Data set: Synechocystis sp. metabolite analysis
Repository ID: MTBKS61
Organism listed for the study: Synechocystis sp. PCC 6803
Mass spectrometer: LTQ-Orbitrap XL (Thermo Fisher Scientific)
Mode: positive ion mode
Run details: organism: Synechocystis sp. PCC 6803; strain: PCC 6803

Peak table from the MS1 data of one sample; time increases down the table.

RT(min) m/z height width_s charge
30.59 355.8760 6.3e4 66 -
30.59 287.8821 5.9e4 25 -
30.59 276.8965 5.1e4 33 -
30.59 577.3132 4.7e4 46 -
30.59 247.9432 4.5e4 31 -
30.59 201.9961 4.4e4 19 -
30.59 157.9738 4.3e4 16 -
30.64 401.8690 2.1e5 16 -
30.64 270.9661 2.0e5 19 -
30.64 229.9396 9.6e4 16 -
30.64 373.8742 6.0e4 16 -
30.64 442.8954 5.5e4 16 -
30.64 559.9226 3.9e4 22 -
30.64 183.0002 3.8e4 25 -
30.68 565.9075 9.5e4 19 3
30.68 581.2434 6.4e4 22 3
30.68 151.0283 5.3e4 22 -
30.68 424.6830 4.6e4 19 -
30.68 424.9337 3.7e4 16 -
30.68 609.2586 3.6e4 27 -
30.73 273.9494 1.6e5 19 -
30.73 253.9436 1.2e5 16 -
30.73 152.0324 8.5e4 10 -
30.73 235.1857 8.5e4 74 -
30.73 343.9197 7.7e4 16 -
30.73 766.2099 5.3e4 16 -
30.73 214.9120 4.9e4 19 -
30.73 609.3049 3.9e4 60 -
30.73 345.9172 3.5e4 13 -
30.77 369.9191 8.6e4 16 -
30.77 294.9699 4.8e4 19 -
30.81 151.0289 9.9e4 11 -
30.81 341.9243 4.5e4 19 -
30.86 750.2349 1.7e5 22 2
30.86 563.8363 1.0e5 64 -
30.86 570.5936 8.7e4 36 1
30.86 337.9693 7.7e4 38 1
30.86 244.9467 6.2e4 30 -
30.86 313.9675 5.4e4 27 -
30.86 319.1900 5.3e4 64 -
30.86 188.9857 4.3e4 38 -
30.91 549.2703 1.9e5 67 -
30.91 192.0618 1.7e5 55 -
30.91 557.1524 1.6e5 32 -
30.91 197.0407 1.3e5 52 -
30.91 283.0261 1.2e5 41 1
30.91 311.9698 1.1e5 44 -
30.91 243.9971 9.4e4 27 -
30.91 577.2623 5.7e4 33 3
30.91 174.5125 5.3e4 36 -
30.91 183.5178 4.5e4 38 -
30.91 216.0003 4.2e4 47 -
30.91 151.0252 3.9e4 49 -
30.91 605.3287 3.4e4 49 -
30.95 371.7706 6.2e4 27 3
30.95 210.0723 4.7e4 55 -
30.95 417.1951 3.9e4 36 -
30.95 269.0106 3.3e4 33 -
30.95 215.9933 3.2e4 41 -
31.00 844.4023 1.3e5 71 1
31.00 151.0317 1.2e5 13 -
31.00 585.9288 1.1e5 47 3
31.00 570.9279 7.3e4 52 3
31.00 151.0287 6.5e4 13 -
31.00 156.0141 6.5e4 57 -
31.00 309.9744 6.3e4 36 -
31.00 312.9706 4.4e4 36 -
31.00 416.6955 4.1e4 47 -
31.00 182.9619 3.8e4 63 -
31.00 901.3926 3.7e4 36 2
31.00 816.1577 3.6e4 86 -
31.00 555.2585 3.2e4 30 -
31.00 248.6588 3.1e4 58 -
31.04 187.0563 1.5e5 52 -
31.04 170.0490 1.3e5 57 -
31.04 557.6539 9.6e4 27 -
31.04 197.9897 9.4e4 44 -
31.04 151.0409 8.9e4 49 -
31.04 217.9890 6.9e4 61 -
31.04 243.0004 6.7e4 38 -
31.04 170.0662 5.3e4 52 -
31.04 389.9394 5.2e4 77 -
31.04 151.0447 3.5e4 36 -
31.04 231.1077 3.3e4 49 -
31.04 170.5181 3.3e4 19 -
31.04 239.9665 3.2e4 44 -
31.09 822.3970 4.5e4 30 -
31.09 428.1968 3.4e4 36 -
31.14 411.9541 2.1e5 65 -
31.14 844.9036 1.4e5 67 1
31.14 248.1569 1.1e5 64 -
31.14 427.1558 3.7e4 67 -
31.14 266.2039 3.3e4 53 -
31.14 291.9763 3.2e4 56 -
31.18 816.4081 4.4e4 30 -
31.18 151.0423 4.1e4 46 -
31.27 241.0138 1.2e5 55 -
31.27 177.9961 7.8e4 61 -
31.27 151.0295 7.8e4 38 -
31.27 318.0677 5.8e4 55 -
31.27 549.6034 5.5e4 47 -
31.27 235.1690 3.5e4 22 -
31.32 412.2044 8.6e4 63 -
31.32 207.9855 6.3e4 68 -
31.32 154.9982 3.3e4 49 -
31.41 563.8411 4.7e4 45 -
31.41 257.0268 3.6e4 61 -
31.46 416.9458 4.4e4 63 -
31.46 195.4734 4.2e4 56 -
31.50 831.4026 4.7e4 31 2
31.50 192.0944 3.9e4 74 -
31.50 286.0153 3.7e4 76 -
31.55 282.0213 9.8e4 118 -
31.55 151.0385 8.3e4 29 -
31.75 831.2611 7.0e4 19 2
31.96 294.2638 9.4e4 631 -
32.02 378.0432 4.9e4 80 -
32.07 284.0183 8.6e4 229 -
32.07 1620.8251 5.1e4 95 -
32.07 459.6171 4.8e4 87 -
32.07 195.1226 4.7e4 84 -
32.13 190.9793 2.0e5 36 -
32.13 822.4085 1.9e5 81 -
32.13 832.8979 8.1e4 71 -
32.13 1148.7604 6.4e4 126 -
32.13 151.9497 5.4e4 39 -
32.13 559.5870 4.8e4 68 -
32.13 1360.7596 4.6e4 93 -
32.13 613.1591 4.5e4 81 -
32.13 1114.5516 3.7e4 60 -
32.18 285.9170 2.4e5 113 -
32.18 192.9762 1.1e5 39 1
32.18 558.2488 5.8e4 39 -
32.18 1704.9293 3.3e4 52 -
32.24 578.8128 6.7e4 74 -
32.29 1081.2198 4.9e4 65 -
32.29 187.0002 4.7e4 96 -
32.29 153.9485 3.5e4 32 -
32.34 1080.8860 7.1e4 68 -
32.34 1361.2607 6.1e4 91 -
32.34 282.2215 5.0e4 240 -
32.34 235.1870 5.0e4 38 -
32.34 224.1856 3.2e4 74 -
32.40 179.0637 2.1e5 67 -
32.40 832.3963 1.0e5 71 1
32.40 178.0355 8.8e4 272 -
32.40 252.2168 7.2e4 242 -
32.40 822.9095 7.0e4 81 -
32.40 810.3779 4.5e4 118 2
32.40 326.9435 3.8e4 95 -
32.45 1147.7574 1.7e5 145 -
32.45 209.9460 1.1e5 45 -
32.45 240.1804 7.5e4 101 -
32.45 1120.7293 7.1e4 108 -
32.45 1080.2177 4.4e4 74 -
32.45 1705.2636 4.3e4 38 -
32.45 226.9514 3.8e4 64 -
32.45 418.9405 3.6e4 16 -
32.45 307.8989 3.5e4 71 -
32.45 814.9878 3.4e4 81 -
32.45 816.9846 3.3e4 78 -
32.50 235.1759 8.5e4 45 -
32.50 615.4036 5.9e4 116 -
32.50 810.3847 5.5e4 104 2
32.50 810.4525 4.8e4 118 1
32.50 1115.0534 4.0e4 68 2
32.50 609.2625 3.4e4 138 1
32.56 1362.2633 3.6e4 87 -
32.61 1705.0969 3.2e4 77 -
32.66 281.1404 4.2e4 32 -
32.72 187.7628 1.1e5 29 3
32.72 810.9500 5.2e4 87 -
32.77 1705.4314 3.5e4 39 -
32.82 559.2533 1.1e5 84 -
32.82 338.6539 8.4e4 29 2
32.82 199.9987 8.1e4 19 -
32.82 208.9491 8.0e4 23 -
32.82 158.9638 4.5e4 16 -
32.82 286.8918 3.6e4 19 -
32.82 158.9721 3.5e4 16 -
32.88 179.0637 2.2e5 137 -
32.88 226.1051 1.9e5 32 3
32.88 577.8130 1.4e5 23 2
32.88 171.9594 7.0e4 26 -
32.88 153.9933 4.8e4 23 -
32.88 154.9902 4.8e4 96 -
32.88 837.3749 4.4e4 32 2
32.88 303.8944 3.5e4 26 -
32.88 859.8788 3.2e4 29 2
32.93 535.1937 1.4e5 23 2
32.93 391.2841 1.1e5 251 -
32.93 308.0810 3.8e4 64 -
32.93 235.1708 3.6e4 13 -
32.98 419.6920 6.2e4 61 -
32.98 290.0745 4.5e4 84 -
32.98 435.1669 3.5e4 102 -
33.04 235.1866 4.6e4 16 -
33.04 1710.9285 4.2e4 29 -
33.04 579.3134 3.2e4 68 -
33.09 270.9195 5.6e4 16 -
33.20 429.9365 7.1e4 46 -
33.20 177.9576 5.8e4 66 -
33.25 198.4788 2.2e5 28 -
33.25 415.9495 2.2e5 66 -
33.25 154.4857 1.2e5 56 -
33.25 256.1457 1.1e5 56 -
33.25 186.9708 9.8e4 31 -
33.25 251.9497 8.9e4 28 -
33.25 424.6841 8.8e4 20 2
33.25 233.9665 8.2e4 46 -
33.25 223.9631 5.8e4 56 -
33.25 259.9369 5.8e4 31 -
33.25 316.9139 5.2e4 46 -
33.25 596.5804 5.0e4 37 3
33.25 416.1948 4.5e4 69 2
33.25 163.4910 4.2e4 66 -
33.25 264.9493 4.1e4 19 -
33.25 167.0057 3.8e4 34 -
33.25 247.8925 3.1e4 28 -
33.29 288.9191 2.0e5 46 -
33.29 211.4784 1.6e5 23 -
33.29 581.2452 1.6e5 34 3
33.29 296.9706 1.6e5 31 -
33.29 385.9018 8.8e4 28 -
33.29 263.4577 6.7e4 31 -
33.29 208.0393 5.8e4 46 -
33.29 554.5911 5.8e4 37 3
33.29 1001.3029 5.3e4 14 -
33.29 1185.6487 5.3e4 59 1
33.29 229.9448 5.2e4 31 -
33.29 312.9428 4.6e4 35 -
33.29 185.4791 4.1e4 31 -
33.29 320.9229 3.8e4 17 -
33.29 820.4028 3.5e4 35 -
33.29 820.6534 3.2e4 29 -
33.29 436.4364 3.2e4 40 -
33.34 829.3882 2.2e5 46 2
33.34 271.9164 2.2e5 46 -
33.34 177.9655 1.8e5 31 -
33.34 359.9026 1.4e5 31 -
33.34 167.0161 1.3e5 37 -
33.34 273.9546 1.2e5 31 -
33.34 199.9704 1.2e5 28 1
33.34 203.4622 8.9e4 56 -
33.34 572.5788 8.3e4 46 -
33.34 242.9444 8.0e4 31 -
33.34 154.0131 6.9e4 31 -
33.34 168.0098 6.4e4 35 -
33.34 635.3043 4.8e4 23 2
33.34 167.0199 4.5e4 23 -
33.34 207.4841 3.6e4 25 -
33.34 190.0022 3.6e4 35 -
33.34 218.9842 3.5e4 72 -
33.34 156.0065 3.2e4 17 -
33.34 622.3041 3.2e4 31 -
33.34 156.9839 3.2e4 31 -
33.39 416.2009 7.7e4 31 -
33.39 424.9347 6.3e4 46 -
33.39 327.1788 6.2e4 66 -
33.39 235.0001 5.9e4 43 -
33.39 326.0565 5.6e4 37 -
33.39 167.0084 5.1e4 17 -
33.39 435.1445 3.9e4 69 -
33.43 429.6858 8.3e4 56 2
33.43 203.0339 4.6e4 44 -
33.43 318.8759 3.9e4 28 -
33.48 260.9242 4.5e4 59 -
33.48 231.9709 4.1e4 53 -
33.53 167.0191 4.4e4 14 -
33.53 167.0073 4.0e4 38 -
33.53 235.1690 3.5e4 17 -
33.57 282.9049 1.6e5 43 -
33.57 220.9345 9.6e4 46 -
33.57 350.8923 3.5e4 56 -
33.57 256.6474 3.4e4 56 -
33.62 152.9471 1.9e5 43 -
33.62 572.9132 7.9e4 12 -
33.62 852.3910 4.9e4 53 2
33.62 416.4459 4.6e4 59 -
33.62 820.1521 3.9e4 63 -
33.72 235.1866 5.9e4 40 -
33.98 181.9882 3.9e4 64 -
34.03 303.4670 5.0e4 64 -
34.19 534.9361 3.9e4 32 -
34.25 195.1226 4.2e4 108 -
34.35 173.0784 9.6e4 210 -
34.35 235.1852 8.5e4 32 -
34.35 235.1747 7.2e4 126 -
34.40 578.8126 5.8e4 80 -
34.62 419.6918 3.6e4 91 -
34.62 816.9849 3.3e4 55 -
34.68 187.9595 3.8e4 77 -
34.68 814.9878 3.5e4 71 -
34.68 194.1175 3.5e4 68 -
34.73 187.1263 1.9e5 962 -
34.73 199.1805 1.2e5 259 1
34.73 559.2535 9.3e4 45 -
34.73 306.7471 8.5e4 80 -
34.78 217.9984 8.4e4 55 -
34.78 810.8846 5.2e4 38 -
34.78 555.2670 4.0e4 39 -
34.78 1291.6433 3.8e4 16 -
34.83 419.4411 9.5e4 29 -
34.83 191.0406 4.0e4 58 -
34.83 590.2453 3.3e4 36 3
34.88 558.5848 2.1e5 91 -
34.88 176.0134 1.1e5 32 -
34.88 150.0141 8.1e4 55 -
34.88 163.1328 6.7e4 85 -
34.88 156.9660 5.1e4 48 -
34.88 163.0458 4.4e4 32 -
34.88 154.9902 4.0e4 80 -
34.94 236.9385 1.3e5 45 -
34.94 200.9957 8.5e4 55 -
34.94 201.0082 7.8e4 29 -
34.94 184.9609 5.7e4 83 -
34.94 183.9884 3.8e4 55 -
34.94 555.6012 3.7e4 42 -
34.94 185.1148 3.5e4 42 -
34.94 161.4694 3.5e4 26 -
34.94 1291.3922 3.2e4 16 -
35.05 235.1761 7.6e4 82 -
35.05 235.1702 3.4e4 49 -
35.09 368.1273 2.1e5 53 -
35.09 1448.1163 2.0e5 15 -
35.09 352.1126 1.9e5 18 -
35.09 415.9494 1.6e5 14 -
35.09 151.0352 1.5e5 22 -
35.09 571.3282 1.5e5 22 -
35.09 1113.2085 8.6e4 51 -
35.09 920.1576 8.5e4 21 3
35.09 875.4479 7.8e4 13 -
35.09 609.2980 6.9e4 16 -
35.09 1185.6479 6.3e4 23 1
35.09 1215.3702 6.0e4 17 2
35.09 1105.5271 5.8e4 6 -
35.09 810.4860 5.7e4 34 1
35.09 810.3427 5.5e4 56 2
35.09 236.1777 5.4e4 99 -
35.09 815.9070 5.3e4 9 -
35.09 151.3075 5.2e4 17 -
35.09 1216.1218 5.2e4 28 -
35.09 915.1660 5.0e4 15 -
35.09 608.2724 4.5e4 10 -
35.09 1133.0415 4.4e4 12 -
35.09 411.9961 4.3e4 19 -
35.09 1095.5768 4.2e4 15 -
35.09 852.3902 4.0e4 18 -
35.09 915.5003 3.8e4 43 -
35.09 1092.5443 3.6e4 19 3
35.09 469.3535 3.4e4 28 -
35.09 378.0580 3.2e4 19 -
35.09 416.2014 3.2e4 25 -
35.09 327.1787 3.2e4 22 -
35.12 819.9016 1.2e5 19 -
35.12 820.6529 1.2e5 17 -
35.12 416.1951 4.9e4 15 -
35.12 669.9651 4.8e4 24 -
35.12 563.8363 4.1e4 30 -
35.16 811.4415 7.1e4 15 -
35.16 376.0283 5.8e4 44 -
35.16 1123.6282 4.7e4 12 -
35.19 610.2115 5.8e4 22 -
35.19 810.8342 4.6e4 47 2
35.19 612.2081 4.3e4 18 -
35.19 1196.5872 4.2e4 69 -
35.23 816.4081 1.3e5 17 -
35.23 810.3764 1.3e5 75 1
35.23 1088.2135 1.0e5 40 -
35.23 1620.1575 7.9e4 9 -
35.23 376.0481 7.4e4 43 -
35.23 235.1860 7.2e4 78 -
35.23 609.2522 7.0e4 17 -
35.23 810.3556 6.9e4 13 2
35.23 844.4023 6.6e4 59 -
35.23 1087.5447 5.9e4 28 -
35.23 378.0229 5.5e4 36 -
35.23 376.0257 5.3e4 29 -
35.23 1490.7917 5.0e4 19 -
35.23 352.1240 4.9e4 17 -
35.23 612.8189 4.8e4 49 -
35.23 1197.9237 4.7e4 24 -
35.23 914.8311 4.2e4 13 -
35.23 881.8825 3.8e4 13 -
35.23 378.0524 3.7e4 17 -
35.23 845.4602 3.5e4 15 -
35.23 932.8845 3.5e4 26 -
35.23 382.0389 3.3e4 19 -
35.23 1174.5269 3.2e4 71 2
35.23 1007.4528 3.2e4 47 -
35.27 816.1575 9.3e4 84 -
35.27 1283.6443 9.1e4 13 1
35.27 1282.9758 3.6e4 48 -
35.27 307.9897 3.3e4 19 -
35.34 609.3120 4.8e4 33 -
35.45 810.4399 2.0e5 27 -
35.45 810.3877 1.5e5 53 2
35.45 1123.7210 6.1e4 89 -
35.45 1120.6701 5.7e4 15 -
35.45 1123.6265 4.9e4 43 1
